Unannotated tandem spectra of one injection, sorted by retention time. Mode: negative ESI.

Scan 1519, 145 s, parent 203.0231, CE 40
m/z = 59.014 201.073 203.025 159.033 145.066
rel_int = 999 140 80 47 28

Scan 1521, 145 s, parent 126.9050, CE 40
m/z = 126.905 59.014 106.064 105.936
rel_int = 999 41 14 14

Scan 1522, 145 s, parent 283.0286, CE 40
m/z = 202.079 203.087 59.014 201.026 201.071
rel_int = 999 891 540 410 380

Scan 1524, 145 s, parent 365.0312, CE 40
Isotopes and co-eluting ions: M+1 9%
m/z = 202.079 203.087 201.026 201.072 59.014 298.856
rel_int = 999 839 396 354 296 46

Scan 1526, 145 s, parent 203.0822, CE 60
m/z = 59.014 201.071 161.012
rel_int = 999 241 31

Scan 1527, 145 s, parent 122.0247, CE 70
m/z = 61.988 95.036 78.450 62.640
rel_int = 999 83 57 50

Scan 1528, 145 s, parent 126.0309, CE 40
m/z = 126.031 55.030 65.244
rel_int = 999 200 117

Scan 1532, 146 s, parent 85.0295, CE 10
m/z = 85.029 57.993
rel_int = 999 851

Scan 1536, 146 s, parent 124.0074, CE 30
m/z = 124.007 79.958
rel_int = 999 277

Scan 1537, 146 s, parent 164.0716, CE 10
m/z = 164.072 99.641 67.067
rel_int = 999 478 467

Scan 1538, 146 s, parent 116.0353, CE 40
m/z = 99.926 116.035
rel_int = 999 286

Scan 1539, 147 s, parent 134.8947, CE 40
m/z = 134.895 66.010 108.032 93.021 92.026 108.040 99.926
rel_int = 999 483 276 210 137 42 28

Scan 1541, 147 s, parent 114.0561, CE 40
m/z = 114.056 51.210 69.168
rel_int = 999 90 85

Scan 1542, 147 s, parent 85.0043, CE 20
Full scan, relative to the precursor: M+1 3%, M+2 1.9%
m/z = 62.922 61.056 56.001 60.967 74.937 66.884 70.048
rel_int = 999 924 907 883 848 808 743

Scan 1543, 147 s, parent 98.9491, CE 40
m/z = 98.949 59.014 71.014 56.034
rel_int = 999 121 45 36

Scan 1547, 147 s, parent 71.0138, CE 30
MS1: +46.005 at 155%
m/z = 71.014 66.561 55.453
rel_int = 999 143 140

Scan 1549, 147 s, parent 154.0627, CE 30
m/z = 112.052 71.625 127.339
rel_int = 999 585 504

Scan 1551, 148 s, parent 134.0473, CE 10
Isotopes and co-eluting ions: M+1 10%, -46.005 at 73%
m/z = 134.047 107.024
rel_int = 999 23

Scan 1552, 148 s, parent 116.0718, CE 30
m/z = 116.072 97.017
rel_int = 999 115

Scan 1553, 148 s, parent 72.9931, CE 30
m/z = 72.993 63.044 60.171 54.432
rel_int = 999 287 263 248

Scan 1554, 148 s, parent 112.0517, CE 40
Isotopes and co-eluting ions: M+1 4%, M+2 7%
m/z = 112.052 68.002
rel_int = 999 50

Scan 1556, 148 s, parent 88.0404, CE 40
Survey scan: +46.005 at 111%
m/z = 88.040 52.529 67.460
rel_int = 999 32 28

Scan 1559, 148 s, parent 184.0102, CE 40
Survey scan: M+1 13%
m/z = 181.194 65.844 132.695 175.276
rel_int = 999 951 926 923

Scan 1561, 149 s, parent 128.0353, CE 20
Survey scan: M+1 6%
m/z = 128.035 50.051
rel_int = 999 24

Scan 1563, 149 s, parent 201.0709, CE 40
m/z = 59.014 157.035 201.072 159.014
rel_int = 999 42 38 24

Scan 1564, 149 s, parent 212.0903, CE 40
m/z = 202.079 203.087 130.088 201.072 126.905 64.971 159.078
rel_int = 999 924 778 305 268 46 36

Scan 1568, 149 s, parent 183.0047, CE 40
m/z = 183.005 152.912 170.652 87.596 81.289 58.132
rel_int = 999 358 340 319 305 289

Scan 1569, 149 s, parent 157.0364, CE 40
m/z = 59.014 157.039 112.923 97.005 92.115
rel_int = 999 567 211 180 139

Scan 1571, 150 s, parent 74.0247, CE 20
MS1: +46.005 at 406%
m/z = 74.025 62.465 66.178
rel_int = 999 34 28

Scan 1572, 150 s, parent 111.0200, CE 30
m/z = 111.020 53.847 60.609 73.864
rel_int = 999 59 54 53

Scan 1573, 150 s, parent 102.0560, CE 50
m/z = 61.988 102.056 75.434
rel_int = 999 803 553

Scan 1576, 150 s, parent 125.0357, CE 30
m/z = 59.014 125.036 123.526 106.649 116.521 77.340
rel_int = 999 229 85 82 78 74

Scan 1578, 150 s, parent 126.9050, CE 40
m/z = 126.905 59.014 76.242 69.315
rel_int = 999 44 16 14

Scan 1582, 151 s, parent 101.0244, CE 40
m/z = 61.898 69.462
rel_int = 999 922

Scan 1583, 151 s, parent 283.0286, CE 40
m/z = 203.087 202.079 201.071 59.014 201.026 202.978 202.103 203.052 172.800 118.970
rel_int = 999 962 389 303 258 51 49 33 25 25

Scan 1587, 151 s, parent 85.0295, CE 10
m/z = 85.030 57.993
rel_int = 999 924

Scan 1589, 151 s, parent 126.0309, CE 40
m/z = 126.031 50.111 69.258
rel_int = 999 134 129

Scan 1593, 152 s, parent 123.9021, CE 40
m/z = 123.902 79.957 52.988
rel_int = 999 119 79

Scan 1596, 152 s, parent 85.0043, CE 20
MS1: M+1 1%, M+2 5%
m/z = 83.086 79.568
rel_int = 999 851

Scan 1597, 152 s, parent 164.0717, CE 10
m/z = 164.071 142.216 50.491 59.827
rel_int = 999 501 463 458

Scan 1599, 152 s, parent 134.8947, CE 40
m/z = 134.895 66.010 93.021 108.032 92.025 108.040 99.925 93.028 58.896
rel_int = 999 538 284 268 170 52 51 41 31

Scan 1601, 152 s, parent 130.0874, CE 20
m/z = 130.087 61.988
rel_int = 999 36

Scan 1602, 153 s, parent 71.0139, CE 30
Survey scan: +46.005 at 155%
m/z = 71.014 66.610 59.681
rel_int = 999 108 95

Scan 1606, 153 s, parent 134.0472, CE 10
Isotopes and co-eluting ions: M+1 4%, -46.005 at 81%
m/z = 134.047 66.010
rel_int = 999 16

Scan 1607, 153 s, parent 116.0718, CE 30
m/z = 116.072 99.926
rel_int = 999 198

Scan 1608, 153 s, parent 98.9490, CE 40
m/z = 98.949 59.014 57.984
rel_int = 999 86 38

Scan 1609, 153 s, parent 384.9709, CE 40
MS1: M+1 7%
m/z = 203.087 202.079 201.072 82.078 203.052 73.039
rel_int = 999 924 340 36 33 31

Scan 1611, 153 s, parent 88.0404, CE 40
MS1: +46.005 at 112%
m/z = 88.040
rel_int = 999

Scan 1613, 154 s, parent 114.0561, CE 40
m/z = 114.056 52.131 51.511 73.728 53.396
rel_int = 999 92 89 86 85

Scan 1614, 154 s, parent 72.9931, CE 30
m/z = 73.030 72.993
rel_int = 999 178

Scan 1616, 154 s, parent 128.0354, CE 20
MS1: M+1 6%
m/z = 128.036 92.510 70.488
rel_int = 999 22 20

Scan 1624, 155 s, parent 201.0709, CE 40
m/z = 59.014 157.036 201.073 159.015
rel_int = 999 46 36 28

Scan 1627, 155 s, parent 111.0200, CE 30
m/z = 111.020 52.103 83.640 53.945
rel_int = 999 72 69 62

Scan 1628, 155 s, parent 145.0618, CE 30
m/z = 66.010 61.989 118.016 117.021 71.050 114.022
rel_int = 999 715 511 480 479 421

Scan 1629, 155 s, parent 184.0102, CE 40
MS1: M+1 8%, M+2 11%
m/z = 184.011 59.307 99.008 138.991 72.598
rel_int = 999 912 885 791 767

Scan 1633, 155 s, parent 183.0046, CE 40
m/z = 183.005 109.017 153.008 56.902
rel_int = 999 368 296 229

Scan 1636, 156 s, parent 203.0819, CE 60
m/z = 59.014 201.072 159.035 133.096 63.064
rel_int = 999 259 37 31 26

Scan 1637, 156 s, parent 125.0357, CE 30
m/z = 59.014 125.036 62.010
rel_int = 999 340 91

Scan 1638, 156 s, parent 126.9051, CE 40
m/z = 126.905 59.014 55.439 65.540 85.414 108.439 56.751 95.216 61.559
rel_int = 999 69 16 16 15 14 14 14 14

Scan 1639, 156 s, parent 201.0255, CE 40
m/z = 59.014 60.017 160.017 61.988 158.036 116.929 89.122 145.144
rel_int = 999 158 47 40 34 24 22 21

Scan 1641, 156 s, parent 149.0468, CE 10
m/z = 149.047 61.988 63.993
rel_int = 999 529 357

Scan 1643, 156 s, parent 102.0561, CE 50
m/z = 51.155 72.764 55.820
rel_int = 999 987 929

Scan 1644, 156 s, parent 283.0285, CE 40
m/z = 202.079 203.087 59.014 201.072 201.026 101.098 249.850 202.056
rel_int = 999 996 439 398 347 41 40 32

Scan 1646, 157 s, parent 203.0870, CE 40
m/z = 59.014 203.087 201.072 161.013 60.017
rel_int = 999 571 263 32 32

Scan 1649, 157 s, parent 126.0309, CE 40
m/z = 126.031 55.030 59.014
rel_int = 999 178 152

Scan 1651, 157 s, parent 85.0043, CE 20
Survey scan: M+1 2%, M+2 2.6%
m/z = 56.092
rel_int = 999

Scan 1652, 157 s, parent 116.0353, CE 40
m/z = 99.926 116.035 96.055
rel_int = 999 338 272

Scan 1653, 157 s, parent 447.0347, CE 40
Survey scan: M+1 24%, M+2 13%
m/z = 202.079 203.087 201.026 201.072 59.014 283.030 432.678 250.072 381.896 360.728
rel_int = 999 975 413 295 229 64 50 49 47 47

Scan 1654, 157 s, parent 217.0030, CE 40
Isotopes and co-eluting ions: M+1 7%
m/z = 202.079 203.087 201.071 59.014 60.017 114.866 158.948 158.190
rel_int = 999 837 386 185 84 47 45 41

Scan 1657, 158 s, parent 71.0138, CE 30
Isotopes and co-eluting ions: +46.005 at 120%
m/z = 71.014 54.791 51.483 57.075
rel_int = 999 177 160 156

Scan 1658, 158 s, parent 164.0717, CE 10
m/z = 164.072 147.045 102.949
rel_int = 999 491 339

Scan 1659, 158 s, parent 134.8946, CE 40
m/z = 134.895 66.010 108.032 93.021 92.026 99.926 108.040
rel_int = 999 455 241 233 121 52 40

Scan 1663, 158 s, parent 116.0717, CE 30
m/z = 116.072 99.926 53.060
rel_int = 999 188 109

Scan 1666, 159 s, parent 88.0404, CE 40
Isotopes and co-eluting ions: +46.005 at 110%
m/z = 88.040 50.813 56.264 85.878 74.376
rel_int = 999 26 26 26 24

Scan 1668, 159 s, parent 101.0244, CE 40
m/z = 95.723
rel_int = 999

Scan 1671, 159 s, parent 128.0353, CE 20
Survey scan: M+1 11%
m/z = 128.035 127.897 128.072
rel_int = 999 24 22

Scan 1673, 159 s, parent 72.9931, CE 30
m/z = 72.993 58.766 66.458
rel_int = 999 170 166

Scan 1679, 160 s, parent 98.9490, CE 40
m/z = 98.949 59.014 54.843 62.457
rel_int = 999 108 34 34

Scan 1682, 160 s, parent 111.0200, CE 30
m/z = 111.020 60.755 66.443
rel_int = 999 64 64

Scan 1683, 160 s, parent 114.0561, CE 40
m/z = 114.056 50.433 109.323 94.908
rel_int = 999 90 90 87

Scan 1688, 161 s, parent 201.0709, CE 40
m/z = 59.014 157.036 201.071 159.015
rel_int = 999 38 38 32

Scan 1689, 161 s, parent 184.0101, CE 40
m/z = 184.010 131.506 112.983 132.112 68.717 69.762
rel_int = 999 543 516 489 474 428

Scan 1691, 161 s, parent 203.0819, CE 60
m/z = 59.014 201.071 61.018 99.907
rel_int = 999 266 35 24

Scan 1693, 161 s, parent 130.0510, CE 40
m/z = 61.989 56.885 61.327
rel_int = 999 359 359

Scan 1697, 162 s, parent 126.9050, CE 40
m/z = 126.905 59.014 61.023 117.866 83.932
rel_int = 999 46 15 14 14

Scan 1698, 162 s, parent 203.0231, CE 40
m/z = 59.014 201.071 203.023 159.034 161.012
rel_int = 999 200 130 37 30

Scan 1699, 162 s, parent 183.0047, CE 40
m/z = 183.005 85.185 106.919 53.230
rel_int = 999 293 267 259

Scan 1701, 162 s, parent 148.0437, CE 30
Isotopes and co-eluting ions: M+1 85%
m/z = 61.988 62.986 62.993 148.042 93.964
rel_int = 999 776 317 249 191

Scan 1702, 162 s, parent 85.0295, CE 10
m/z = 85.029 57.994
rel_int = 999 721

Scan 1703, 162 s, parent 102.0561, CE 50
m/z = 61.988 102.056 98.626
rel_int = 999 624 429

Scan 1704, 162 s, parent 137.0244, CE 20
m/z = 93.035 137.025
rel_int = 999 861

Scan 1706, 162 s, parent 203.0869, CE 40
m/z = 59.014 203.087 201.071 159.034 161.013 100.032
rel_int = 999 692 303 32 25 22

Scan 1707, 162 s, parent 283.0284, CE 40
m/z = 203.087 202.079 201.071 59.014 201.025 269.339 54.896
rel_int = 999 991 456 309 270 35 34

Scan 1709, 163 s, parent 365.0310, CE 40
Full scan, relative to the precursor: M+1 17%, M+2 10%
m/z = 202.079 203.087 201.072 201.026 59.014 118.970 202.978 85.105 203.052 95.892
rel_int = 999 858 343 314 256 42 36 33 33 30

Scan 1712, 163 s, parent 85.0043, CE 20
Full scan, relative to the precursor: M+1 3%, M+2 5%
m/z = 62.238
rel_int = 999

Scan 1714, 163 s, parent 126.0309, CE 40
m/z = 126.031 55.030 50.695 66.178 50.544
rel_int = 999 201 174 160 155

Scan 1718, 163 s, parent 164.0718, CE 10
m/z = 164.072 96.182 54.157
rel_int = 999 271 269

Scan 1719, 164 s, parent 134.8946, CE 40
m/z = 134.895 66.010 108.032 93.021 92.025 99.926 78.956 79.908
rel_int = 999 611 369 317 175 57 38 29

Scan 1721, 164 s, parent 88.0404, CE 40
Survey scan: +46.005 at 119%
m/z = 88.041 53.641
rel_int = 999 29

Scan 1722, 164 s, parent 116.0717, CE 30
m/z = 116.072 99.926
rel_int = 999 162

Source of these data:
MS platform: Thermo Orbitrap Exploris 120
Method: QC scan range m/z 70-1050
Run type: pooled QC
Run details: material: Colon; chromatography: HILIC; Atlantis Premier BEH Z-HILIC Column (2.1 × 100 mm, 1.7 μm)
Project: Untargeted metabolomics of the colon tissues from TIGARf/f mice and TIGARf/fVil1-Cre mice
